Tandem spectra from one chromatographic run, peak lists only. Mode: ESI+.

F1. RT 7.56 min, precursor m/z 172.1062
strong (>30%): 126.101
medium (5-30%): 134.060 135.068 172.106
weak (<5%): 106.065 109.074 127.012 137.069 148.977 155.007

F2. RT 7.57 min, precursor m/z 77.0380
strong (>30%): 51.023 77.038
medium (5-30%): 50.015 53.039

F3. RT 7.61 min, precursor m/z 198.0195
strong (>30%): 137.987 198.019
medium (5-30%): 180.009

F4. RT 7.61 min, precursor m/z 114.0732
strong (>30%): 72.937 90.948
medium (5-30%): 73.047 91.057 108.958
weak (<5%): 68.050 72.081

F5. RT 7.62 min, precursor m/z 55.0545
strong (>30%): 53.039 55.055
medium (5-30%): 53.003
weak (<5%): 51.023 52.819

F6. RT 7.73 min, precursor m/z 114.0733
strong (>30%): 72.937 90.948
medium (5-30%): 73.047 91.057 108.958
weak (<5%): 68.050 72.081

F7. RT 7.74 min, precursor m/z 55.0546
strong (>30%): 53.039 55.055
medium (5-30%): 53.003
weak (<5%): 51.023

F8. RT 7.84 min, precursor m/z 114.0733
strong (>30%): 72.937 90.948
medium (5-30%): 73.047 91.057 108.958
weak (<5%): 72.081

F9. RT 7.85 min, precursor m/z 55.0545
strong (>30%): 53.039 55.055
medium (5-30%): 53.003
weak (<5%): 50.996 51.023

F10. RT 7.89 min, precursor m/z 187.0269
strong (>30%): 170.000 187.027
medium (5-30%): 88.022
weak (<5%): 55.935 123.944 128.950 144.021 146.961 163.940 181.951

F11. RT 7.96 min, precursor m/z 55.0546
strong (>30%): 53.039 55.055
medium (5-30%): 53.003
weak (<5%): 50.015 51.023

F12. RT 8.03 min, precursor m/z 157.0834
strong (>30%): 115.964 133.975 157.084
medium (5-30%): 74.937 92.948 144.966
weak (<5%): 53.939 74.931 110.959 126.956

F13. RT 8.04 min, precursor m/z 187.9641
strong (>30%): 160.953 187.964
medium (5-30%): 70.041

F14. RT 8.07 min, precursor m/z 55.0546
strong (>30%): 53.039 55.055
medium (5-30%): 53.003
weak (<5%): 51.023

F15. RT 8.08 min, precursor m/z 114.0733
strong (>30%): 72.937 90.948 91.057
medium (5-30%): 73.047 108.958
weak (<5%): 72.081 73.065

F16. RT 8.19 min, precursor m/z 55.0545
strong (>30%): 53.039 55.055
medium (5-30%): 53.003
weak (<5%): 51.023

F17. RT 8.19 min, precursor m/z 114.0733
strong (>30%): 72.937 90.948 91.057
medium (5-30%): 73.047 108.958
weak (<5%): 72.081

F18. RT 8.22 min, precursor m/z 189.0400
strong (>30%): 83.022 172.039 189.041
medium (5-30%): 51.909 68.952

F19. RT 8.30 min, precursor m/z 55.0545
strong (>30%): 53.039 55.055
medium (5-30%): 53.003

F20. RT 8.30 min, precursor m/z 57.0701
strong (>30%): 53.003
medium (5-30%): 53.998 55.018 55.055

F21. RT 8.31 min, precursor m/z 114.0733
strong (>30%): 72.937 90.948 91.057
medium (5-30%): 72.081 73.047 108.958
weak (<5%): 86.071

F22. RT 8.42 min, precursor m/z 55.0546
strong (>30%): 53.039 55.055
medium (5-30%): 53.003
weak (<5%): 51.023

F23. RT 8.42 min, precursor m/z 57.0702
strong (>30%): 53.003

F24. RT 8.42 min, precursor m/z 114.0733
strong (>30%): 72.937 90.948 91.057
medium (5-30%): 73.047 108.958
weak (<5%): 72.081 86.071

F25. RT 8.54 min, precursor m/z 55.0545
strong (>30%): 53.039 55.055
medium (5-30%): 53.003
weak (<5%): 50.015 51.023

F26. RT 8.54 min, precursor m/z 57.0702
strong (>30%): 53.003
medium (5-30%): 53.998 55.018

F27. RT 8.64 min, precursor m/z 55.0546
strong (>30%): 53.039 55.055
medium (5-30%): 53.003
weak (<5%): 51.023

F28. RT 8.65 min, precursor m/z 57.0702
strong (>30%): 53.003

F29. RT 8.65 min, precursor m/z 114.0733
strong (>30%): 72.937 90.948 91.057
medium (5-30%): 72.081 73.047 108.958
weak (<5%): 86.071

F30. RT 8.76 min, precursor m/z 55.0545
strong (>30%): 53.039 55.055
medium (5-30%): 53.003
weak (<5%): 52.722

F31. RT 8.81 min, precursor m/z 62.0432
strong (>30%): 62.043
medium (5-30%): 59.521
weak (<5%): 56.679

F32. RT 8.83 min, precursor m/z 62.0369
strong (>30%): 62.037
medium (5-30%): 56.428 59.521
weak (<5%): 55.509

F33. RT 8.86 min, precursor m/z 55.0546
strong (>30%): 53.039 55.055
medium (5-30%): 53.003
weak (<5%): 51.023

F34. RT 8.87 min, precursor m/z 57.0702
strong (>30%): 53.002
medium (5-30%): 55.054

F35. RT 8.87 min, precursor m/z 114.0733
strong (>30%): 72.937 90.948 91.057
medium (5-30%): 72.081 73.047 108.958
weak (<5%): 86.071

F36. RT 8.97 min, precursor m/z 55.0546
strong (>30%): 53.039 55.055
medium (5-30%): 53.003
weak (<5%): 51.023

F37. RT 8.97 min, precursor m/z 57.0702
strong (>30%): 53.003

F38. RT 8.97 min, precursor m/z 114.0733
strong (>30%): 72.937 90.948 91.057
medium (5-30%): 72.081 73.047 108.958
weak (<5%): 86.071

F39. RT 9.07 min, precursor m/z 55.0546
strong (>30%): 53.039 55.055
medium (5-30%): 53.003
weak (<5%): 51.023

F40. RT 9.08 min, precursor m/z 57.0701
strong (>30%): 53.003

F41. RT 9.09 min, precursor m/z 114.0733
strong (>30%): 72.937 90.948 91.057
medium (5-30%): 72.081 73.047 108.958
weak (<5%): 86.071

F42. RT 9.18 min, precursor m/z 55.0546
strong (>30%): 53.039 55.055
medium (5-30%): 53.003
weak (<5%): 51.023

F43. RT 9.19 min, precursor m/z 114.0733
strong (>30%): 72.937 90.948 91.057
medium (5-30%): 72.081 73.047 108.958
weak (<5%): 69.070 86.071

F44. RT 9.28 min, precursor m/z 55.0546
strong (>30%): 53.039 55.055
medium (5-30%): 53.003
weak (<5%): 51.023

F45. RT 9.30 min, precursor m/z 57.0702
strong (>30%): 53.003

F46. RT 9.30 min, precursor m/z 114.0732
strong (>30%): 72.937 90.948 91.057
medium (5-30%): 72.081 73.047 108.958
weak (<5%): 69.070 86.071

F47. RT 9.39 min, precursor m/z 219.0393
strong (>30%): 182.024 219.039
medium (5-30%): 63.022 80.072 81.940 184.021

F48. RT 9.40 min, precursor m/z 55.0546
strong (>30%): 53.039 55.055
medium (5-30%): 53.003
weak (<5%): 51.023

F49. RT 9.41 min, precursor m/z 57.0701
strong (>30%): 53.003

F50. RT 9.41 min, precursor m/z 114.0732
strong (>30%): 72.937 90.948 91.057
medium (5-30%): 72.081 73.047 108.958
weak (<5%): 55.055 79.021 86.071 93.037

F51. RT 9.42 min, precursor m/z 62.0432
strong (>30%): 62.043
weak (<5%): 59.521

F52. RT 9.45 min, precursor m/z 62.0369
strong (>30%): 62.037
medium (5-30%): 59.521
weak (<5%): 56.208

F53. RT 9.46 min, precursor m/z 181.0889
strong (>30%): 137.080 155.090 181.089
medium (5-30%): 116.972
weak (<5%): 106.037 111.968 121.065 124.076 139.988 152.090

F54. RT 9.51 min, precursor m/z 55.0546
strong (>30%): 53.039 55.055
medium (5-30%): 53.003
weak (<5%): 51.023

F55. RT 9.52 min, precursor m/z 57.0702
strong (>30%): 53.003

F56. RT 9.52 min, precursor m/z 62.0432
strong (>30%): 62.043
weak (<5%): 52.796 58.998

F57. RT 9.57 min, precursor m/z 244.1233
strong (>30%): 155.026 170.037 198.032 244.123
medium (5-30%): 133.105 157.005 181.004 198.132 199.016 216.041

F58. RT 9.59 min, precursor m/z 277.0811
strong (>30%): 277.081
medium (5-30%): 139.984 202.047 231.045
weak (<5%): 137.987 157.047 174.061 197.024 199.022 241.103

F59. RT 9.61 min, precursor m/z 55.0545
strong (>30%): 53.039 55.055
medium (5-30%): 53.003
weak (<5%): 51.023

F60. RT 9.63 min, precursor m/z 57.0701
strong (>30%): 53.002

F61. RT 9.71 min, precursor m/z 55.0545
strong (>30%): 53.039 55.055
medium (5-30%): 53.003
weak (<5%): 51.023

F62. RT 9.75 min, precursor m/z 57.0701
strong (>30%): 53.003

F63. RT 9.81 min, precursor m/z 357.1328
strong (>30%): 216.054 234.065
medium (5-30%): 86.096 190.075 208.085 252.075 283.134 301.143 357.133
weak (<5%): 159.961

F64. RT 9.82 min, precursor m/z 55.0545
strong (>30%): 53.039 55.055
medium (5-30%): 53.003
weak (<5%): 51.023

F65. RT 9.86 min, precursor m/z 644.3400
strong (>30%): 184.073
medium (5-30%): 104.107 626.334 644.339
weak (<5%): 86.096 258.109

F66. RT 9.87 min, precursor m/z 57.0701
strong (>30%): 53.003

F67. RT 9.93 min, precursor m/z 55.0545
strong (>30%): 53.039 55.055
medium (5-30%): 53.003
weak (<5%): 51.023

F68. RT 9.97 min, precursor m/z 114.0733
strong (>30%): 72.937 90.948 91.057
medium (5-30%): 72.081 73.047 108.958
weak (<5%): 69.070 71.029 86.071 109.068

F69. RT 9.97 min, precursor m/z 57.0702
strong (>30%): 53.003

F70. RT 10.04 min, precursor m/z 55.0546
strong (>30%): 53.039 55.055
medium (5-30%): 53.003
weak (<5%): 51.023

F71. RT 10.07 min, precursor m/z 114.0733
strong (>30%): 72.937 90.948 91.057
medium (5-30%): 72.081 73.047 108.958
weak (<5%): 71.029 79.021 86.071 93.037

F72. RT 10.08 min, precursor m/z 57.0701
strong (>30%): 53.003

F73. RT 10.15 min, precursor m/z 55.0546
strong (>30%): 53.039 55.055
medium (5-30%): 53.003

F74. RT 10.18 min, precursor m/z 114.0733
strong (>30%): 72.937 90.948 91.057
medium (5-30%): 72.081 73.047 108.958
weak (<5%): 71.029 86.071 93.037

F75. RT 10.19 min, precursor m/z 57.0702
strong (>30%): 53.002

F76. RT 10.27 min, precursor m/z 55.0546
strong (>30%): 53.039 55.055
medium (5-30%): 53.003
weak (<5%): 51.023

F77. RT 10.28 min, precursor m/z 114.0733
strong (>30%): 72.937 90.948 91.057
medium (5-30%): 72.081 73.047 108.958
weak (<5%): 71.029 86.071 93.037

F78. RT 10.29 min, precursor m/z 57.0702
strong (>30%): 53.003

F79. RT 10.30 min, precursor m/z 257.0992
strong (>30%): 257.099
medium (5-30%): 213.940
weak (<5%): 64.056 111.926 176.975 178.971

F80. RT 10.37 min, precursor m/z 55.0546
strong (>30%): 53.039 55.055
medium (5-30%): 53.003
weak (<5%): 51.023

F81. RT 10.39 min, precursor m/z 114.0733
strong (>30%): 72.937 90.948 91.057
medium (5-30%): 72.081 73.047 108.958
weak (<5%): 71.029 79.021 86.071

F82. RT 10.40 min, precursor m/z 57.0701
strong (>30%): 53.003

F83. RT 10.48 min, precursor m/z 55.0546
strong (>30%): 53.039 55.055
medium (5-30%): 53.003
weak (<5%): 51.023

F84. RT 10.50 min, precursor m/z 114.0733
strong (>30%): 72.937 90.948 91.057
medium (5-30%): 72.081 73.047 108.958
weak (<5%): 71.029 86.071 93.037

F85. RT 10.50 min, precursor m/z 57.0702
strong (>30%): 53.003

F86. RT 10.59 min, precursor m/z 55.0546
strong (>30%): 53.039 55.055
medium (5-30%): 53.003
weak (<5%): 51.023

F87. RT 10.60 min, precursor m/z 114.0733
strong (>30%): 72.937 91.057
medium (5-30%): 73.047 90.948 108.958
weak (<5%): 71.029 72.081 79.021 86.071 114.074

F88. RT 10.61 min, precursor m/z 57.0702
strong (>30%): 53.003

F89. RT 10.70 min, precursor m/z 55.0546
strong (>30%): 53.039 55.055
medium (5-30%): 53.003
weak (<5%): 51.023 52.738

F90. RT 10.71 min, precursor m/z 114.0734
strong (>30%): 72.937 91.057
medium (5-30%): 72.081 73.047 90.948 108.958
weak (<5%): 71.029 79.021 93.036

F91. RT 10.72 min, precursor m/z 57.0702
strong (>30%): 53.003

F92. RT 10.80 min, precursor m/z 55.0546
strong (>30%): 53.039 55.055
medium (5-30%): 53.003
weak (<5%): 51.023

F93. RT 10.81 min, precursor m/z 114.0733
strong (>30%): 72.937 91.057
medium (5-30%): 71.029 72.081 73.047 90.948 108.958
weak (<5%): 79.021 80.034 86.071

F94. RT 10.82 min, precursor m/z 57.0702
strong (>30%): 53.003

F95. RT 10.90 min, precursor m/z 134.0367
strong (>30%): 70.065 134.037
medium (5-30%): 74.937 92.948 115.964
weak (<5%): 63.995 71.049 74.931 106.065

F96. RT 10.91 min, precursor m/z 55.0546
strong (>30%): 53.039 55.055
medium (5-30%): 53.003
weak (<5%): 51.023

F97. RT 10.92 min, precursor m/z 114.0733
strong (>30%): 72.937 91.057
medium (5-30%): 73.047 90.948 108.958
weak (<5%): 71.029 72.081 79.021 93.037

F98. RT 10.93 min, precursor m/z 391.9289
strong (>30%): 201.993 203.990 299.943 345.937
medium (5-30%): 106.040 149.023 150.027 260.000 261.995
weak (<5%): 171.791

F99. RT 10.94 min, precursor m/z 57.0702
strong (>30%): 53.003

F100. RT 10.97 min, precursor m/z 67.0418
strong (>30%): 53.002 65.039
medium (5-30%): 50.679 56.965 58.632 59.574

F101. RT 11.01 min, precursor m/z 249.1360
strong (>30%): 190.063 249.136
medium (5-30%): 59.073
weak (<5%): 58.065 73.028

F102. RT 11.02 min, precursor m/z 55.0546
strong (>30%): 53.039 55.055
medium (5-30%): 53.003
weak (<5%): 51.023

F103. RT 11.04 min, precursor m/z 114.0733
strong (>30%): 72.937 90.948 91.057
medium (5-30%): 72.081 73.047 108.958
weak (<5%): 71.029 86.071 93.037

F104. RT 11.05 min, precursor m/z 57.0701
strong (>30%): 53.003

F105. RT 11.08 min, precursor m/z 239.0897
strong (>30%): 197.081 221.081 239.089
medium (5-30%): 177.091 179.070 193.086 195.101
weak (<5%): 55.018 71.049 211.096

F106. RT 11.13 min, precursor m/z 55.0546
strong (>30%): 53.039 55.055
medium (5-30%): 53.003
weak (<5%): 51.023

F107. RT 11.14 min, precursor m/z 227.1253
strong (>30%): 85.028 227.125
medium (5-30%): 90.977
weak (<5%): 83.086 157.892

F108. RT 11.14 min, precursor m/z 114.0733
strong (>30%): 72.937 90.948 91.057
medium (5-30%): 71.029 72.081 73.047 108.958
weak (<5%): 80.034 86.071 93.037

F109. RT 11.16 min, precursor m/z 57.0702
strong (>30%): 53.003

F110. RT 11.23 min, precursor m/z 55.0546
strong (>30%): 53.039 55.055
medium (5-30%): 53.003
weak (<5%): 51.023

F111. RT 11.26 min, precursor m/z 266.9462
strong (>30%): 186.990
medium (5-30%): 266.946
weak (<5%): 55.045 80.948 92.123 192.974

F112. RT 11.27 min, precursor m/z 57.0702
strong (>30%): 53.003

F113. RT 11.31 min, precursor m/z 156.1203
strong (>30%): 105.073 133.104
medium (5-30%): 72.937 77.042 90.948 93.037 113.964 114.967 123.083 132.975

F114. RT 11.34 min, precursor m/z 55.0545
strong (>30%): 53.039 55.055
medium (5-30%): 53.003
weak (<5%): 51.023

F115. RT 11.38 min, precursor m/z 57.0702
strong (>30%): 53.003

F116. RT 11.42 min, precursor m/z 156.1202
strong (>30%): 105.073 133.104
medium (5-30%): 72.937 90.948 92.082 113.964 114.965 129.021 131.974 132.977

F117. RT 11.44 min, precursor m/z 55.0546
strong (>30%): 53.039 55.055
medium (5-30%): 53.003
weak (<5%): 51.023

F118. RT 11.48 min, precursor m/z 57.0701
strong (>30%): 53.003

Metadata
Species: Homo sapiens
Preparation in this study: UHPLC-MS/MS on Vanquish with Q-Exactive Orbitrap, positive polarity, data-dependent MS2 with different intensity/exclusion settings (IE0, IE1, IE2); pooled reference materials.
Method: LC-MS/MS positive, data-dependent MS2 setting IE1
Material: serum (reference material SRM 971)
Dataset: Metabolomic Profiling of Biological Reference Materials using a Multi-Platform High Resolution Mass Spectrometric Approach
